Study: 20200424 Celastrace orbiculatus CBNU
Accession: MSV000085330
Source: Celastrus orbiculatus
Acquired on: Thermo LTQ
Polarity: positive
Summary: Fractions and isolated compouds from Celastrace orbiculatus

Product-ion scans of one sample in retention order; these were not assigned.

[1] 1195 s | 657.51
331.36:44 / 389.32:66 / 425.43:51 / 443.39:92 / 449.28:109 / 595.72:76 / 603.51:44 / 613.55:82 / 621.64:129 / 639.60:999

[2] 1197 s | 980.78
429.36:93 / 449.33:476 / 515.41:80 / 621.62:380 / 639.53:757 / 657.53:999 / 699.55:446 / 895.84:688 / 913.66:864 / 931.69:66

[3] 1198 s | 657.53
292.99:47 / 331.26:55 / 429.42:49 / 443.46:76 / 449.49:207 / 469.45:80 / 577.55:67 / 595.72:106 / 621.62:169 / 639.56:999

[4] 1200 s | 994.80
443.38:74 / 449.41:527 / 515.37:100 / 621.61:490 / 639.53:844 / 657.52:999 / 713.61:501 / 909.70:681 / 927.67:972 / 945.64:87

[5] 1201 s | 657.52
425.37:84 / 429.38:64 / 449.38:119 / 451.18:58 / 469.43:47 / 595.65:64 / 603.60:72 / 613.76:55 / 621.48:182 / 639.69:999

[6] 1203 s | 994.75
431.45:78 / 449.37:481 / 515.42:90 / 595.63:80 / 621.61:465 / 639.61:829 / 657.62:999 / 713.57:510 / 909.75:734 / 927.64:955

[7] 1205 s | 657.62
250.94:49 / 327.33:47 / 389.34:82 / 429.46:57 / 443.43:125 / 449.27:146 / 595.61:75 / 613.48:86 / 621.53:179 / 639.64:999

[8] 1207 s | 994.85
443.41:84 / 449.39:452 / 515.45:105 / 621.63:403 / 639.62:840 / 657.53:999 / 713.65:437 / 909.82:531 / 927.71:849 / 945.71:90

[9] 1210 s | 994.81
431.30:76 / 449.40:485 / 515.48:71 / 621.59:460 / 639.52:882 / 657.53:999 / 713.59:457 / 909.79:707 / 927.74:859 / 945.64:100

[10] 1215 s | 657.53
331.23:59 / 371.21:57 / 425.44:72 / 429.42:155 / 443.51:82 / 449.42:79 / 487.55:80 / 531.39:47 / 621.49:155 / 639.64:999

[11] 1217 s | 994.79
443.34:86 / 449.42:546 / 515.41:113 / 621.59:382 / 639.54:746 / 657.56:999 / 713.57:444 / 909.77:658 / 927.76:968 / 945.71:85

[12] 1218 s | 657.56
329.29:53 / 429.38:46 / 443.43:49 / 449.38:102 / 577.56:48 / 585.38:55 / 595.45:46 / 613.61:51 / 621.65:240 / 639.51:999

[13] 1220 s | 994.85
443.40:79 / 449.27:502 / 531.43:82 / 621.59:429 / 639.51:811 / 657.55:999 / 713.64:499 / 909.76:687 / 927.74:880 / 945.74:141

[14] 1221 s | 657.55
425.45:96 / 429.44:92 / 443.42:174 / 449.15:71 / 513.61:62 / 559.72:53 / 595.44:57 / 613.66:50 / 621.53:223 / 639.65:999

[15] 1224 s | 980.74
431.47:86 / 443.41:85 / 449.41:519 / 621.66:446 / 639.60:919 / 657.62:999 / 699.58:500 / 895.78:535 / 913.74:979 / 931.76:89

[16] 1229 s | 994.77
449.43:369 / 515.48:90 / 603.53:100 / 621.56:379 / 639.52:804 / 657.53:999 / 713.65:408 / 909.75:759 / 927.69:831 / 945.80:69

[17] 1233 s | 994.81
431.56:98 / 449.33:445 / 515.53:102 / 621.50:395 / 639.53:885 / 657.59:951 / 713.58:465 / 909.74:716 / 927.72:999 / 945.78:94

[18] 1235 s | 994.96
449.32:442 / 515.33:93 / 603.65:138 / 621.62:432 / 639.51:916 / 657.54:999 / 713.68:434 / 909.82:692 / 927.66:943 / 945.81:93

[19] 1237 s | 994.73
449.35:526 / 515.26:72 / 603.64:67 / 621.61:342 / 639.59:718 / 657.60:999 / 713.72:437 / 909.77:865 / 927.70:882 / 945.72:156

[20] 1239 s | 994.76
443.47:86 / 449.34:595 / 515.40:86 / 621.66:493 / 639.52:919 / 657.63:999 / 713.64:476 / 909.72:781 / 927.67:884 / 945.67:95

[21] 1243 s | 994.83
449.35:571 / 515.47:120 / 595.57:87 / 621.58:411 / 639.50:999 / 657.56:943 / 671.54:89 / 713.66:547 / 909.80:810 / 927.72:888

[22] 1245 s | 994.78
387.38:86 / 443.44:86 / 449.36:454 / 603.66:82 / 621.59:399 / 639.53:847 / 657.52:860 / 713.69:506 / 909.81:559 / 927.74:999

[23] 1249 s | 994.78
443.41:104 / 449.35:615 / 595.64:68 / 603.61:84 / 621.58:412 / 639.49:899 / 657.53:999 / 713.60:554 / 909.80:653 / 927.81:754

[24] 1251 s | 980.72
443.28:95 / 449.35:439 / 515.33:101 / 621.56:228 / 639.56:818 / 657.54:999 / 699.54:441 / 895.75:623 / 913.75:802 / 931.82:132

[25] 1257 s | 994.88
429.46:57 / 449.43:342 / 515.45:84 / 621.65:388 / 639.55:719 / 657.62:852 / 671.66:60 / 713.66:476 / 909.69:574 / 927.76:999

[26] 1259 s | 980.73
443.42:81 / 449.34:432 / 531.43:73 / 621.63:301 / 639.54:788 / 657.54:999 / 699.59:351 / 895.73:509 / 913.73:925 / 931.72:103

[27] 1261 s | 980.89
449.40:367 / 515.51:60 / 621.60:279 / 639.61:700 / 657.52:999 / 699.59:358 / 895.68:495 / 913.14:51 / 913.75:560 / 931.88:55

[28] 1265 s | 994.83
431.32:86 / 443.32:108 / 449.31:533 / 621.58:354 / 639.60:725 / 657.60:999 / 713.63:364 / 909.19:74 / 909.82:592 / 927.62:650

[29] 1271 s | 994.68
429.29:90 / 431.51:112 / 449.37:486 / 621.57:396 / 639.60:583 / 657.54:999 / 713.53:349 / 909.77:539 / 927.65:823 / 945.88:98

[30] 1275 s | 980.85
429.37:155 / 449.41:615 / 515.38:146 / 621.53:552 / 639.54:999 / 657.08:150 / 657.69:962 / 699.74:946 / 895.74:878 / 913.66:934

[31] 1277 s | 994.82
449.39:652 / 469.45:107 / 515.41:130 / 621.62:306 / 639.53:999 / 657.59:779 / 713.74:331 / 909.69:739 / 927.68:932 / 945.74:109

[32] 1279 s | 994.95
429.72:72 / 449.37:517 / 497.54:91 / 515.61:102 / 621.57:431 / 639.55:790 / 657.56:999 / 713.55:544 / 909.68:729 / 927.66:895

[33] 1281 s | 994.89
431.33:78 / 449.46:479 / 621.53:281 / 639.61:746 / 657.50:999 / 671.48:101 / 713.58:266 / 909.69:168 / 927.64:550 / 945.95:100

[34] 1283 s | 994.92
331.20:83 / 449.32:407 / 621.54:335 / 639.52:792 / 657.59:701 / 671.47:115 / 713.56:451 / 909.81:603 / 927.68:999 / 945.65:98

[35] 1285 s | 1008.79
429.53:127 / 431.28:95 / 449.30:263 / 603.65:90 / 621.60:428 / 639.58:804 / 657.58:999 / 727.71:349 / 923.61:375 / 941.82:924

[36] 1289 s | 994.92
413.13:80 / 449.31:339 / 515.23:82 / 595.67:122 / 621.66:396 / 639.52:937 / 657.65:999 / 713.63:365 / 909.65:735 / 927.64:800

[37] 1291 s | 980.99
389.40:111 / 449.34:346 / 515.22:165 / 621.59:431 / 639.53:726 / 657.64:838 / 699.69:491 / 895.72:514 / 913.75:999 / 931.80:119

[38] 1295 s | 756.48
407.37:53 / 429.54:101 / 447.46:132 / 461.57:144 / 463.43:66 / 653.60:170 / 671.04:90 / 671.69:999 / 689.55:910 / 707.54:42

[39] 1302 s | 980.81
449.47:737 / 515.49:112 / 595.58:150 / 621.55:422 / 639.52:893 / 657.63:999 / 685.42:155 / 699.59:473 / 895.59:680 / 913.74:852

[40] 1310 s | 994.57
449.44:755 / 497.44:119 / 515.39:118 / 621.49:528 / 639.60:828 / 657.64:999 / 671.58:186 / 713.61:509 / 909.66:757 / 927.63:951

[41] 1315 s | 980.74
331.31:128 / 449.35:445 / 515.26:165 / 531.43:115 / 621.50:435 / 639.58:999 / 657.50:934 / 699.63:376 / 895.79:607 / 913.70:918

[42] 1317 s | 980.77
449.40:555 / 515.57:117 / 603.67:158 / 621.65:672 / 639.61:690 / 657.48:999 / 699.54:372 / 895.73:899 / 913.38:475 / 914.00:353

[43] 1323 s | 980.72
405.32:121 / 443.29:212 / 449.33:339 / 621.70:390 / 639.66:730 / 657.58:999 / 699.55:497 / 895.82:738 / 913.77:817 / 931.75:118

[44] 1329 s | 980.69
299.17:97 / 449.25:429 / 603.44:122 / 621.54:179 / 639.56:682 / 657.55:999 / 699.64:398 / 859.75:112 / 895.72:537 / 913.62:489

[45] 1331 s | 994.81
449.37:404 / 497.45:84 / 595.58:63 / 621.54:288 / 639.58:602 / 657.51:698 / 713.52:325 / 909.73:586 / 927.71:999 / 945.70:86

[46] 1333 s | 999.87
729.80:25 / 730.74:20 / 938.05:20 / 949.92:33 / 955.92:154 / 957.01:33 / 968.05:24 / 981.85:999 / 982.96:351

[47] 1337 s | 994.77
413.29:120 / 431.34:197 / 449.32:285 / 515.47:143 / 621.62:256 / 639.62:659 / 657.64:999 / 713.34:264 / 909.58:681 / 927.76:681

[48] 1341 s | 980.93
425.56:98 / 449.38:416 / 621.74:282 / 639.64:790 / 645.43:93 / 657.59:762 / 699.51:392 / 895.63:442 / 913.74:999 / 931.92:72

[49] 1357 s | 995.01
425.45:133 / 431.39:125 / 449.40:404 / 515.37:140 / 621.70:690 / 639.67:999 / 657.63:989 / 713.70:540 / 909.67:925 / 927.77:786

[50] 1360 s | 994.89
449.43:463 / 479.47:90 / 595.62:68 / 621.61:343 / 639.54:938 / 640.17:86 / 657.50:999 / 713.57:310 / 909.63:784 / 927.65:913

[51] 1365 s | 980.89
449.32:420 / 513.50:101 / 621.47:254 / 639.63:712 / 657.59:783 / 699.39:222 / 711.72:135 / 895.68:786 / 913.68:999 / 931.71:125

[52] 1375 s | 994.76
443.47:263 / 449.54:614 / 531.38:217 / 621.63:410 / 639.62:902 / 657.64:999 / 713.68:285 / 891.68:238 / 909.69:688 / 927.77:914

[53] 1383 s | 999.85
729.48:53 / 753.69:35 / 949.82:47 / 955.80:137 / 957.01:55 / 967.84:46 / 981.91:999 / 983.03:449

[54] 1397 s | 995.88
449.39:894 / 450.41:335 / 510.50:271 / 639.70:514 / 640.54:738 / 657.43:480 / 658.67:999 / 714.64:424 / 910.66:438 / 928.85:903

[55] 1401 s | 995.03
431.32:62 / 449.51:509 / 531.37:53 / 603.52:59 / 621.57:269 / 639.63:427 / 657.52:714 / 713.72:347 / 909.80:444 / 927.76:999

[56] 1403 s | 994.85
425.38:103 / 449.38:557 / 515.50:131 / 621.61:364 / 639.52:711 / 657.59:999 / 671.60:111 / 713.65:431 / 909.81:686 / 927.70:993

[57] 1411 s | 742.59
447.49:50 / 449.36:342 / 461.41:113 / 515.39:33 / 621.51:95 / 639.59:123 / 643.82:48 / 657.53:999 / 675.48:684 / 689.59:23

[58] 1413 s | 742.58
407.49:30 / 443.52:29 / 449.41:295 / 461.33:153 / 515.33:29 / 621.61:63 / 639.52:162 / 657.50:999 / 675.51:542 / 693.68:43

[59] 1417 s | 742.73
407.51:36 / 447.49:43 / 449.34:257 / 461.52:119 / 621.64:77 / 639.46:213 / 657.51:999 / 658.57:72 / 675.50:535 / 676.49:62

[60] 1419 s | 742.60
349.09:32 / 425.48:24 / 449.43:335 / 461.30:132 / 531.45:24 / 621.64:46 / 639.49:177 / 657.53:999 / 675.48:593 / 693.52:37

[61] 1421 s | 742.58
407.33:27 / 447.25:27 / 449.30:263 / 461.49:152 / 531.26:38 / 621.64:64 / 639.58:173 / 657.54:999 / 675.52:647 / 693.50:35

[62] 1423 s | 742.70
407.41:43 / 449.40:347 / 461.37:184 / 531.50:41 / 621.48:73 / 639.58:193 / 657.51:999 / 658.48:52 / 675.46:621 / 676.45:35

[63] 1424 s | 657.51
265.22:98 / 443.59:73 / 449.23:164 / 469.59:106 / 497.38:183 / 595.67:116 / 603.61:166 / 613.56:120 / 621.55:379 / 639.63:999

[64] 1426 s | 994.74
443.40:63 / 449.42:564 / 515.50:76 / 621.59:457 / 639.50:764 / 657.61:999 / 713.61:457 / 909.78:630 / 927.68:765 / 945.66:125

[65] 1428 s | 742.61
447.36:21 / 449.34:291 / 461.48:134 / 621.66:59 / 639.52:188 / 657.57:999 / 675.56:606

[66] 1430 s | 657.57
265.14:159 / 429.44:101 / 465.64:91 / 497.48:134 / 513.47:112 / 515.41:176 / 595.76:145 / 613.70:130 / 621.54:474 / 639.59:999

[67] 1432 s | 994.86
431.41:83 / 449.34:410 / 513.40:78 / 621.61:379 / 639.53:910 / 657.56:999 / 713.61:458 / 909.78:606 / 927.78:843 / 945.78:117

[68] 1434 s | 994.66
449.43:514 / 515.40:87 / 595.63:65 / 603.57:76 / 621.52:429 / 639.54:936 / 657.54:999 / 713.75:524 / 909.80:738 / 927.65:917

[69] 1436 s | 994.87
331.34:67 / 449.34:490 / 515.45:87 / 621.62:342 / 639.60:847 / 657.53:999 / 713.64:431 / 909.69:693 / 927.68:807 / 945.81:99

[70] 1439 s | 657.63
405.38:55 / 425.34:62 / 449.34:139 / 469.60:52 / 495.64:51 / 531.38:49 / 595.58:52 / 613.63:97 / 621.63:252 / 639.54:999

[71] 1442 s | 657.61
425.54:70 / 429.38:53 / 443.33:127 / 449.34:124 / 469.54:64 / 487.35:75 / 531.39:63 / 613.24:108 / 621.59:301 / 639.53:999

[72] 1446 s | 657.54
319.42:62 / 425.31:98 / 429.37:67 / 443.41:95 / 449.39:123 / 531.60:67 / 595.64:71 / 603.62:65 / 621.53:266 / 639.57:999
